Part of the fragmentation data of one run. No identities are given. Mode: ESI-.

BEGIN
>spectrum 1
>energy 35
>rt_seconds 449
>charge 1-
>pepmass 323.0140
166.9917, int 24
178.9919, int 96
192.9892, int 27
194.9870, int 28
198.9982, int 100
214.9924, int 30
216.9886, int 41
219.0042, int 81
242.9876, int 48
262.9938, int 42
282.9804, int 63
282.9991, int 39
302.9875, int 26
323.0128, int 37
END

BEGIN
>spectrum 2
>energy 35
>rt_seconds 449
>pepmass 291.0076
116.9954, int 36
154.9923, int 28
166.9920, int 55
174.9981, int 22
186.9984, int 100
202.9922, int 37
204.9885, int 44
207.0040, int 24
222.9980, int 19
230.9874, int 31
250.9931, int 49
270.9810, int 33
270.9993, int 28
291.0057, int 34
END

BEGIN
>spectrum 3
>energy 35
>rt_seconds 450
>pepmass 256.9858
92.9953, int 100
140.9964, int 19
142.9921, int 9
170.9868, int 6
180.9890, int 4
188.9968, int 2
208.9837, int 25
216.9893, int 7
236.9788, int 25
236.9960, int 3
256.9849, int 5
END

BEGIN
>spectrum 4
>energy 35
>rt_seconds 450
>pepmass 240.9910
92.9954, int 5
104.9954, int 7
116.9952, int 6
137.0014, int 6
152.9955, int 7
154.9919, int 100
173.0010, int 9
180.9900, int 8
192.9888, int 36
197.1534, int 4
200.9960, int 14
220.9834, int 58
221.0023, int 15
240.9899, int 16
END

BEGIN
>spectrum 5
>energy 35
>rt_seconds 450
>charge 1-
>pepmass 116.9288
73.0292, int 9
99.9255, int 100
116.9282, int 86
END

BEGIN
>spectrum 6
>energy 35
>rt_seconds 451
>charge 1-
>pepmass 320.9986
116.9954, int 32
166.9919, int 43
194.9868, int 31
212.9962, int 28
216.9886, int 100
232.9839, int 44
236.9952, int 47
240.9897, int 40
252.9894, int 33
260.9784, int 55
260.9961, int 29
280.9844, int 64
300.9907, int 43
320.9971, int 35
END

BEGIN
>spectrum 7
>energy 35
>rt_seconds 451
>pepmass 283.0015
68.9954, int 89
112.9852, int 65
116.9955, int 42
128.9954, int 44
166.9920, int 62
178.9922, int 56
194.9870, int 100
202.9922, int 49
214.9929, int 48
222.9818, int 72
222.9984, int 38
242.9880, int 89
262.9940, int 82
282.9999, int 56
END

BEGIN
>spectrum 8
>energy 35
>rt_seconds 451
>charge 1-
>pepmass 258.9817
68.9954, int 18
92.9954, int 16
102.9485, int 17
140.9953, int 10
142.9921, int 36
154.9923, int 23
174.9984, int 16
190.9922, int 26
192.9890, int 100
210.9988, int 10
218.9868, int 24
230.9858, int 93
238.9937, int 26
258.9807, int 72
END

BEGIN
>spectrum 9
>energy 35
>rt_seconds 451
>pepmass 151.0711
78.9857, int 3
86.0510, int 35
88.0666, int 100
106.0772, int 99
109.0403, int 3
133.0597, int 4
151.0703, int 37
END

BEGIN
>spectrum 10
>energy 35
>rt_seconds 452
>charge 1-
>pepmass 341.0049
166.9921, int 8
212.9964, int 7
216.9887, int 100
230.9860, int 7
232.9837, int 10
236.9953, int 78
240.9908, int 7
252.9891, int 11
257.0017, int 17
260.9968, int 9
280.9842, int 12
300.9908, int 13
320.9971, int 11
341.0040, int 11
END

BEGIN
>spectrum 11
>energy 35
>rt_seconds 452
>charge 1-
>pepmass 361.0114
68.9953, int 60
92.9952, int 30
94.9944, int 31
112.9850, int 100
144.9908, int 32
176.9969, int 21
204.9888, int 23
216.9889, int 23
252.9888, int 28
260.9781, int 27
260.9967, int 21
280.9836, int 48
300.9901, int 45
320.9962, int 21
END

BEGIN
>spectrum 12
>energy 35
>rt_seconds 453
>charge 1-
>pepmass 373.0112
178.9921, int 10
198.9986, int 7
206.9874, int 7
228.9888, int 100
244.9840, int 7
248.9951, int 80
264.9896, int 9
269.0010, int 39
272.9785, int 9
289.0078, int 12
292.9843, int 11
312.9910, int 12
332.9970, int 9
373.0100, int 9
END

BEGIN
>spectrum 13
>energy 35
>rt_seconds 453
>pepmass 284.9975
116.9952, int 15
128.9955, int 19
166.9918, int 10
176.9958, int 11
178.9921, int 79
194.9870, int 10
204.9912, int 13
216.9886, int 90
224.9971, int 15
244.9837, int 100
245.0028, int 16
264.9901, int 53
265.0086, int 12
284.9962, int 25
END

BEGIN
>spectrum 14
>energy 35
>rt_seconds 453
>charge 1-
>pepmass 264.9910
68.9954, int 19
112.9851, int 18
128.9955, int 20
156.9901, int 15
176.9959, int 20
178.9920, int 64
194.9873, int 12
197.0023, int 14
204.9905, int 17
205.0075, int 11
216.9885, int 100
224.9968, int 18
244.9836, int 96
264.9899, int 68
END

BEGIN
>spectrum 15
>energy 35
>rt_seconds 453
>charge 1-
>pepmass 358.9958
92.9953, int 8
204.9887, int 10
230.9873, int 8
232.9838, int 7
250.9930, int 14
254.9857, int 100
274.9921, int 17
278.9877, int 10
298.9940, int 15
318.9810, int 10
319.0009, int 7
338.9870, int 6
339.0071, int 7
358.9937, int 9
END

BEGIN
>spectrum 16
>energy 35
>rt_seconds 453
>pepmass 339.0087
116.9954, int 40
166.9920, int 42
183.0116, int 100
204.9886, int 39
214.9928, int 57
230.9867, int 43
232.9837, int 61
238.9935, int 43
250.9933, int 64
254.9857, int 65
278.9876, int 66
298.9940, int 52
319.0004, int 41
339.0072, int 56
END

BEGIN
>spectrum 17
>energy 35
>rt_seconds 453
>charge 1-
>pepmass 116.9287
73.0291, int 8
99.9253, int 100
116.9280, int 85
END

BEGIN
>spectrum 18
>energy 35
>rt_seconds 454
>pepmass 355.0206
190.9922, int 58
204.9886, int 19
210.9981, int 100
226.9927, int 13
231.0045, int 89
251.0108, int 44
254.9881, int 18
266.9861, int 16
274.9937, int 23
294.9812, int 18
294.9999, int 15
314.9877, int 15
315.0073, int 13
355.0199, int 13
END

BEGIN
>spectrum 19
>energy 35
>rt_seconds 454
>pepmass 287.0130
116.9954, int 16
128.9954, int 13
140.9952, int 37
154.9922, int 19
178.9920, int 100
198.9982, int 53
206.9866, int 86
216.9883, int 16
218.9868, int 24
226.9930, int 97
246.9992, int 71
266.9861, int 58
267.0053, int 27
287.0118, int 14
END

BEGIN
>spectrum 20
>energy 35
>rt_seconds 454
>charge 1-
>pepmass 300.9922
116.9952, int 80
144.9900, int 28
166.9917, int 56
194.9867, int 39
200.9958, int 26
204.9882, int 39
216.9883, int 62
232.9835, int 100
240.9889, int 52
260.9781, int 75
260.9954, int 34
280.9838, int 73
281.0018, int 43
300.9904, int 50
END

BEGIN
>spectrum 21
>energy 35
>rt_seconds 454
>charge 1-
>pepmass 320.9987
116.9954, int 60
166.9920, int 50
170.9869, int 38
209.1539, int 32
216.9886, int 100
232.9837, int 76
236.9949, int 44
240.9896, int 50
252.9897, int 59
260.9785, int 64
260.9961, int 40
280.9843, int 53
300.9908, int 44
320.9973, int 36
END

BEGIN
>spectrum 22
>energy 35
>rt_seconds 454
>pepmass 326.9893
92.9953, int 12
102.9483, int 9
146.9382, int 6
190.9924, int 6
218.9865, int 12
238.9933, int 10
242.9856, int 100
246.9818, int 8
246.9996, int 5
266.9874, int 18
286.9941, int 14
306.9806, int 8
307.0005, int 10
326.9872, int 10
END

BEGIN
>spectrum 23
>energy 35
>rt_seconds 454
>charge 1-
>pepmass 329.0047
68.9954, int 51
92.9954, int 39
102.9332, int 33
112.9852, int 65
176.9972, int 28
192.9895, int 28
200.9964, int 34
204.9888, int 30
240.9890, int 81
248.9969, int 32
268.9839, int 100
288.9900, int 66
308.9966, int 58
329.0031, int 68
END

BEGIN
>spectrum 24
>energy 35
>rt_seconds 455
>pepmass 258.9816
68.9954, int 22
92.9954, int 8
102.9483, int 12
140.9953, int 7
142.9922, int 7
146.9382, int 9
154.9921, int 14
174.9983, int 9
190.9923, int 23
192.9889, int 20
218.9868, int 18
230.9856, int 100
238.9933, int 21
258.9806, int 20
END

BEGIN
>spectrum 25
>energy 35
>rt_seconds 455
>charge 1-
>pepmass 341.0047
212.9958, int 8
216.9885, int 100
232.9836, int 11
233.0024, int 8
236.9950, int 77
240.9902, int 9
252.9889, int 13
257.0012, int 21
260.9968, int 12
280.9840, int 17
281.0030, int 10
300.9901, int 16
320.9966, int 8
341.0033, int 15
END

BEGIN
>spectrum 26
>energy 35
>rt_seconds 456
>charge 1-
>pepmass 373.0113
178.9922, int 8
228.9888, int 100
242.9858, int 7
244.9836, int 11
248.9950, int 91
264.9897, int 11
269.0009, int 43
272.9782, int 9
289.0074, int 12
292.9842, int 14
312.9905, int 11
332.9973, int 9
357.0130, int 11
373.0097, int 12
END

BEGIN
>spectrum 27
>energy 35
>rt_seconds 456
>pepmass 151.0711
75.0462, int 2
86.0509, int 41
88.0666, int 100
90.9987, int 2
106.0771, int 99
109.0403, int 3
130.9947, int 3
133.0597, int 4
151.0703, int 36
END

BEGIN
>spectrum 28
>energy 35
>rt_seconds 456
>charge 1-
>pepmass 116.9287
73.0292, int 8
99.9254, int 100
116.9281, int 86
END

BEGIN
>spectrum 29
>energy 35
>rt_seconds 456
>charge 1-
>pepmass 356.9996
112.9851, int 73
116.9954, int 54
132.9901, int 65
204.9888, int 53
228.9897, int 48
232.9837, int 59
248.9960, int 51
256.9838, int 71
268.9834, int 78
276.9901, int 58
296.9790, int 100
316.9851, int 77
336.9910, int 62
356.9973, int 55
END

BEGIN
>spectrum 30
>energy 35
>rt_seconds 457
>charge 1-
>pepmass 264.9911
68.9954, int 14
112.9852, int 11
128.9955, int 20
176.9958, int 12
178.9921, int 59
185.0014, int 8
194.9875, int 10
197.0022, int 8
204.9906, int 13
205.0077, int 9
216.9886, int 100
224.9969, int 18
244.9836, int 78
264.9897, int 67
END

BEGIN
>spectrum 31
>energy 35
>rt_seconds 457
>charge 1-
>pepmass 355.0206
190.9923, int 55
204.9888, int 26
210.9981, int 100
226.9931, int 14
231.0046, int 97
251.0108, int 38
254.9879, int 21
266.9864, int 19
270.9805, int 15
274.9937, int 22
294.9807, int 29
294.9999, int 17
314.9874, int 20
315.0067, int 17
END

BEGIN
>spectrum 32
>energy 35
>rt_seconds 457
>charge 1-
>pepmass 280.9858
104.9954, int 37
116.9954, int 54
128.9959, int 29
154.9923, int 33
170.9869, int 76
194.9870, int 27
204.9888, int 62
220.9838, int 33
221.0024, int 31
232.9838, int 56
240.9893, int 69
260.9784, int 100
260.9953, int 42
280.9842, int 59
END

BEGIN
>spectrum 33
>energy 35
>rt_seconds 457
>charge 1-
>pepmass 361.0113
68.9954, int 67
112.9852, int 100
130.9921, int 31
144.9913, int 28
204.9889, int 28
216.9885, int 37
252.9890, int 51
260.9967, int 28
280.9836, int 48
281.0030, int 28
300.9901, int 67
320.9964, int 51
341.0029, int 32
361.0094, int 34
END

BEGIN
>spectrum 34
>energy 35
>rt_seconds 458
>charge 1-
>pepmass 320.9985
116.9953, int 38
166.9917, int 44
194.9866, int 35
204.9885, int 31
216.9884, int 100
232.9834, int 55
236.9948, int 49
240.9892, int 80
260.9781, int 73
260.9959, int 53
280.9839, int 75
281.0022, int 42
300.9902, int 56
320.9966, int 35
END

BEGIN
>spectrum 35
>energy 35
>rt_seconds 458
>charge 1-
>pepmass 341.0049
214.9925, int 9
216.9883, int 100
232.9836, int 12
236.9949, int 74
240.9896, int 11
252.9890, int 17
257.0010, int 19
260.9963, int 14
272.9947, int 9
280.9839, int 18
281.0028, int 12
300.9901, int 23
320.9967, int 16
341.0027, int 19
END

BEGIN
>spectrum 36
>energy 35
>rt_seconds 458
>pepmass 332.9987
140.9953, int 34
178.9921, int 81
206.9867, int 47
209.0024, int 39
216.9885, int 61
228.9890, int 43
229.0089, int 34
244.9836, int 100
264.9893, int 35
272.9783, int 92
272.9961, int 42
292.9842, int 76
312.9906, int 71
332.9972, int 90
END

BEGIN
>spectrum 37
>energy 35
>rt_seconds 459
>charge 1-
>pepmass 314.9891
68.9954, int 94
112.9851, int 100
130.9922, int 6
140.9951, int 5
178.9920, int 7
206.9866, int 8
226.9927, int 7
234.9817, int 8
254.9878, int 12
266.9857, int 7
274.9935, int 8
294.9804, int 10
295.0001, int 6
314.9872, int 8
END

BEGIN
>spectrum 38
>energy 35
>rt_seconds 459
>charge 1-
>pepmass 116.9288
73.0291, int 7
99.9253, int 100
116.9279, int 85
END

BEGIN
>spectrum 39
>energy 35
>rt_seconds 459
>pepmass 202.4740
52.0098, int 6
53.0830, int 6
64.9319, int 5
99.0046, int 5
105.1146, int 5
116.9280, int 51
116.9952, int 100
117.9284, int 9
132.9902, int 8
143.0129, int 5
154.9919, int 35
162.9998, int 8
182.9868, int 56
183.0056, int 7
END

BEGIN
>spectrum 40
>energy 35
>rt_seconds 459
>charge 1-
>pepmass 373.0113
178.9921, int 11
198.9982, int 10
228.9887, int 100
244.9836, int 9
248.9948, int 99
264.9892, int 12
266.9859, int 9
269.0009, int 47
289.0076, int 15
292.9845, int 17
312.9908, int 16
332.9971, int 10
353.0033, int 9
373.0095, int 9
END

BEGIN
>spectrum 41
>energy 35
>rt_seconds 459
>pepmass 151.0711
56.9401, int 3
86.0510, int 38
88.0667, int 99
99.0590, int 2
103.0000, int 3
106.0772, int 100
109.0405, int 3
151.0703, int 31
END

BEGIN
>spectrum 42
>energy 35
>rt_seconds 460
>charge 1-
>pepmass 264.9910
68.9954, int 12
112.9853, int 12
116.9953, int 10
128.9954, int 12
166.9919, int 7
176.9959, int 17
178.9921, int 69
194.9871, int 10
204.9910, int 14
205.0078, int 9
216.9886, int 100
224.9969, int 18
244.9837, int 86
264.9900, int 73
END

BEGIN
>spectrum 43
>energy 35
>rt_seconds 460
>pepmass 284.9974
116.9954, int 9
128.9955, int 13
154.9922, int 13
166.9921, int 10
178.9921, int 56
194.9872, int 13
197.0021, int 8
216.9887, int 100
224.9967, int 17
244.9838, int 90
245.0028, int 11
264.9901, int 67
265.0086, int 12
284.9964, int 30
END

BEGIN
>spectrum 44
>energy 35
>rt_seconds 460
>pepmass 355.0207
190.9922, int 52
204.9888, int 38
210.9982, int 100
228.9890, int 27
231.0045, int 81
251.0107, int 38
254.9879, int 19
266.9859, int 35
270.9806, int 23
274.9937, int 29
294.9807, int 44
294.9999, int 21
314.9872, int 27
334.9944, int 21
END

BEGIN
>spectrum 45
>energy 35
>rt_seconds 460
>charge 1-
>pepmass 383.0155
190.9922, int 31
210.9979, int 37
218.9865, int 52
228.9888, int 39
231.0046, int 26
238.9928, int 100
256.9835, int 35
258.9988, int 74
279.0048, int 44
294.9799, int 33
314.9864, int 24
322.9749, int 25
342.9809, int 27
362.9875, int 23
END

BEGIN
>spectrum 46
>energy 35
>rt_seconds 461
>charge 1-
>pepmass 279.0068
92.9953, int 15
116.9954, int 14
130.9921, int 21
140.9953, int 24
142.9923, int 11
190.9921, int 78
192.9890, int 22
210.9982, int 33
218.9866, int 80
231.0046, int 24
238.9931, int 100
258.9813, int 18
258.9991, int 83
279.0052, int 84
END

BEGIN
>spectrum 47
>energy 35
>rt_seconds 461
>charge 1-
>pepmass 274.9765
68.9955, int 11
92.9955, int 100
108.9904, int 6
130.9922, int 57
140.9954, int 6
158.9871, int 82
174.9819, int 12
178.9922, int 5
206.9868, int 9
208.9837, int 11
214.9927, int 6
234.9989, int 6
254.9864, int 23
274.9752, int 81
END

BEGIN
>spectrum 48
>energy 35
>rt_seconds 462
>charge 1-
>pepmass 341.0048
166.9919, int 12
216.9883, int 100
232.9837, int 11
236.9948, int 78
240.9901, int 13
252.9886, int 20
254.9860, int 12
257.0011, int 19
260.9962, int 18
280.9835, int 25
281.0029, int 15
300.9898, int 25
320.9965, int 16
341.0029, int 26
END

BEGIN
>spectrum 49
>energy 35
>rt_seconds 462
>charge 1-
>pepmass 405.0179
112.9850, int 11
190.9921, int 9
231.0041, int 10
240.9886, int 100
254.9851, int 11
256.9837, int 13
260.9946, int 82
281.0009, int 63
284.9785, int 13
301.0077, int 25
304.9842, int 12
324.9901, int 19
344.9969, int 13
405.0181, int 11
END

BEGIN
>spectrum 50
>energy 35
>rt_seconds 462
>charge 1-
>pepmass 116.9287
73.0292, int 7
99.9254, int 100
116.9281, int 84
END

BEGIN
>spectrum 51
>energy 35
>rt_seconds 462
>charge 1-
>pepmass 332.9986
140.9953, int 32
178.9920, int 74
206.9867, int 48
209.0023, int 35
216.9886, int 57
228.9887, int 50
244.9835, int 90
248.9950, int 36
264.9895, int 42
272.9783, int 100
272.9958, int 48
292.9844, int 78
312.9906, int 51
332.9973, int 70
END

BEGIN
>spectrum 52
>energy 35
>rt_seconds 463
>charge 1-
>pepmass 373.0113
178.9919, int 12
216.9886, int 9
228.9885, int 100
244.9837, int 10
248.9947, int 89
264.9890, int 13
266.9857, int 11
269.0008, int 50
289.0070, int 14
292.9839, int 19
312.9903, int 17
332.9967, int 12
353.0028, int 9
373.0097, int 11
END

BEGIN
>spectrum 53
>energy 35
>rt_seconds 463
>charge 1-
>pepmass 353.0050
170.9869, int 36
178.9921, int 52
216.9886, int 59
228.9889, int 100
244.9838, int 65
248.9952, int 98
264.9898, int 50
266.9857, int 57
269.0014, int 37
272.9784, int 48
292.9845, int 67
312.9910, int 37
332.9778, int 41
353.0036, int 37
END

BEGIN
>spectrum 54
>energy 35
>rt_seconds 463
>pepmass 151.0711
56.9982, int 2
86.0510, int 34
88.0666, int 100
90.9985, int 2
106.0771, int 88
107.0495, int 2
123.0563, int 2
126.8760, int 2
130.9944, int 2
133.0598, int 3
151.0703, int 31
END

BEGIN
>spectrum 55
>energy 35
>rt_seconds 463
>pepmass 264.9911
68.9955, int 15
112.9851, int 9
116.9953, int 14
128.9955, int 15
166.9921, int 9
176.9958, int 13
178.9921, int 55
204.9907, int 12
205.0083, int 10
216.9886, int 100
224.9972, int 12
244.9838, int 89
245.0032, int 12
264.9900, int 69
END

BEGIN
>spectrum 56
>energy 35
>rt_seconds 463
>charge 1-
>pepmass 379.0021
68.9954, int 54
112.9852, int 100
130.9922, int 23
182.9872, int 18
202.9926, int 17
250.9931, int 20
254.9863, int 17
278.9876, int 18
290.9860, int 24
298.9941, int 25
318.9809, int 29
319.0006, int 21
338.9871, int 17
358.9934, int 17
END

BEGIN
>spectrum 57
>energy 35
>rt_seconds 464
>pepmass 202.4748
72.9032, int 6
86.0015, int 6
92.9950, int 6
99.9254, int 10
116.9280, int 71
116.9952, int 100
117.9283, int 8
132.9898, int 8
135.0046, int 11
154.9920, int 24
182.9866, int 62
END

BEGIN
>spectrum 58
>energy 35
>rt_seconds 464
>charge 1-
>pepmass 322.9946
166.9919, int 26
178.9923, int 25
198.9986, int 21
214.9924, int 17
216.9886, int 100
219.0044, int 26
242.9872, int 23
254.9858, int 38
262.9934, int 31
282.9806, int 98
282.9992, int 32
302.9871, int 23
303.0064, int 21
322.9937, int 28
END

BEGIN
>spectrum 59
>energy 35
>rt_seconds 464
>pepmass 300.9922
116.9953, int 76
132.9902, int 33
166.9919, int 48
194.9868, int 37
204.9886, int 42
216.9885, int 45
221.0021, int 32
232.9836, int 97
240.9890, int 82
260.9782, int 100
260.9954, int 67
280.9841, int 80
281.0016, int 51
300.9907, int 51
END

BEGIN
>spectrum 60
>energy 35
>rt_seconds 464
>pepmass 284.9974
116.9954, int 13
128.9955, int 15
154.9923, int 15
176.9958, int 11
178.9921, int 77
194.9869, int 12
216.9886, int 100
220.9835, int 10
224.9964, int 14
244.9837, int 99
245.0030, int 13
264.9898, int 75
265.0087, int 14
284.9962, int 27
END

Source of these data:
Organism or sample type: Homo sapiens
MS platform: Thermo Orbitrap Fusion Lumos Tribrid
Material: pre-infusion CD19 CAR-T cells
Method: reversed-phase negative mode
Clinical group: leukemia
Run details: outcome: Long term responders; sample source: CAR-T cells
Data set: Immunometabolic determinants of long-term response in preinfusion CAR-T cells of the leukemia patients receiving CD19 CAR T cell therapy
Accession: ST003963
